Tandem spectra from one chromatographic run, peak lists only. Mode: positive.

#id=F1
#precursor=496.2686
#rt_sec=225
| mz | Intensity |
| :--- | :--- |
| 125.992 | 100 |
| 131.057 | 6 |
| 147.090 | 6 |
| 159.093 | 10 |
| 161.109 | 6 |
| 169.079 | 7 |
| 173.109 | 7 |
| 209.113 | 6 |
| 211.133 | 5 |
| 285.171 | 6 |
| 337.243 | 7 |
| 353.235 | 6 |
| 355.254 | 7 |
| 496.263 | 11 |

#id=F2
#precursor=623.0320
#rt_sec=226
| mz | Intensity |
| :--- | :--- |
| 289.930 | 7 |
| 331.943 | 11 |
| 351.951 | 8 |
| 393.963 | 21 |
| 413.971 | 14 |
| 415.967 | 13 |
| 455.982 | 19 |
| 457.979 | 6 |
| 475.990 | 24 |
| 477.984 | 33 |
| 540.004 | 93 |
| 541.005 | 11 |
| 558.015 | 30 |
| 623.032 | 100 |

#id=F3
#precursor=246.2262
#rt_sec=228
| mz | Intensity |
| :--- | :--- |
| 88.038 | 7 |
| 93.035 | 5 |
| 106.052 | 7 |
| 107.054 | 7 |
| 111.052 | 5 |
| 121.072 | 6 |
| 124.057 | 11 |
| 184.183 | 5 |
| 228.213 | 26 |
| 231.067 | 6 |
| 246.227 | 100 |

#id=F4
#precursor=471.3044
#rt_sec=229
| mz | Intensity |
| :--- | :--- |
| 119.055 | 7 |
| 135.089 | 5 |
| 145.075 | 6 |
| 159.092 | 6 |
| 163.087 | 5 |
| 171.095 | 7 |
| 175.125 | 5 |
| 177.104 | 6 |
| 185.111 | 5 |
| 187.128 | 6 |
| 427.277 | 5 |
| 453.291 | 4 |
| 469.288 | 100 |
| 471.300 | 14 |

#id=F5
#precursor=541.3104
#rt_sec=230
| mz | Intensity |
| :--- | :--- |
| 135.091 | 2 |
| 173.108 | 2 |
| 184.058 | 3 |
| 269.142 | 2 |
| 411.283 | 3 |
| 497.249 | 4 |
| 497.319 | 66 |
| 498.323 | 24 |
| 499.324 | 5 |
| 511.266 | 3 |
| 523.265 | 4 |
| 538.271 | 2 |
| 539.293 | 19 |
| 541.310 | 100 |

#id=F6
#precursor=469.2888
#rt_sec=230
| mz | Intensity |
| :--- | :--- |
| 105.038 | 5 |
| 119.054 | 7 |
| 121.069 | 5 |
| 147.091 | 5 |
| 157.077 | 5 |
| 159.093 | 6 |
| 161.071 | 5 |
| 169.077 | 7 |
| 173.108 | 6 |
| 185.111 | 4 |
| 187.125 | 4 |
| 427.240 | 8 |
| 467.267 | 6 |
| 469.289 | 100 |

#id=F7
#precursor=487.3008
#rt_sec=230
| mz | Intensity |
| :--- | :--- |
| 119.055 | 27 |
| 133.075 | 22 |
| 145.076 | 32 |
| 159.091 | 38 |
| 161.107 | 25 |
| 171.095 | 25 |
| 173.108 | 32 |
| 175.088 | 22 |
| 201.106 | 25 |
| 217.106 | 25 |
| 469.328 | 26 |
| 471.306 | 29 |
| 485.286 | 44 |
| 487.301 | 100 |

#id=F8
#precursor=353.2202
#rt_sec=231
| mz | Intensity |
| :--- | :--- |
| 107.054 | 6 |
| 109.068 | 6 |
| 117.038 | 7 |
| 119.054 | 5 |
| 140.115 | 5 |
| 149.105 | 8 |
| 159.092 | 6 |
| 183.080 | 5 |
| 208.071 | 5 |
| 209.111 | 6 |
| 211.122 | 6 |
| 351.166 | 8 |
| 351.202 | 9 |
| 353.221 | 100 |

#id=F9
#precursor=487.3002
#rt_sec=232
| mz | Intensity |
| :--- | :--- |
| 119.055 | 24 |
| 133.074 | 29 |
| 145.075 | 38 |
| 159.091 | 27 |
| 171.093 | 33 |
| 173.110 | 25 |
| 185.110 | 25 |
| 189.105 | 29 |
| 201.106 | 28 |
| 451.277 | 24 |
| 469.286 | 27 |
| 471.305 | 25 |
| 485.281 | 58 |
| 487.300 | 100 |

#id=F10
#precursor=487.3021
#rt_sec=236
| mz | Intensity |
| :--- | :--- |
| 133.072 | 27 |
| 135.087 | 26 |
| 147.090 | 30 |
| 159.092 | 39 |
| 171.092 | 31 |
| 173.108 | 50 |
| 175.125 | 33 |
| 177.104 | 26 |
| 189.104 | 28 |
| 201.107 | 28 |
| 421.264 | 27 |
| 451.282 | 26 |
| 485.287 | 35 |
| 487.298 | 100 |

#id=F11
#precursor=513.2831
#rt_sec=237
| mz | Intensity |
| :--- | :--- |
| 133.073 | 9 |
| 159.091 | 9 |
| 161.108 | 8 |
| 173.109 | 10 |
| 337.223 | 35 |
| 397.302 | 42 |
| 398.305 | 19 |
| 415.314 | 28 |
| 416.318 | 9 |
| 451.280 | 8 |
| 453.257 | 25 |
| 454.262 | 8 |
| 499.301 | 8 |
| 511.298 | 100 |

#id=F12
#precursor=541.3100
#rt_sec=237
| mz | Intensity |
| :--- | :--- |
| 140.040 | 4 |
| 147.089 | 3 |
| 159.051 | 3 |
| 161.074 | 3 |
| 163.089 | 3 |
| 313.090 | 4 |
| 497.274 | 5 |
| 499.273 | 5 |
| 525.271 | 4 |
| 527.262 | 4 |
| 538.287 | 5 |
| 539.095 | 6 |
| 539.294 | 41 |
| 541.311 | 100 |

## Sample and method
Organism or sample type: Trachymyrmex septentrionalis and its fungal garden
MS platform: impact HD
Material: fungus garden
Latitude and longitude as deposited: 34.92 N, 79.35 W
Extract: dichloromethane:methanol 2:1
Chamber: top
Project: Trachymyrmex septentrionalis fungus gardens - NJ2017-NC2019
Accession: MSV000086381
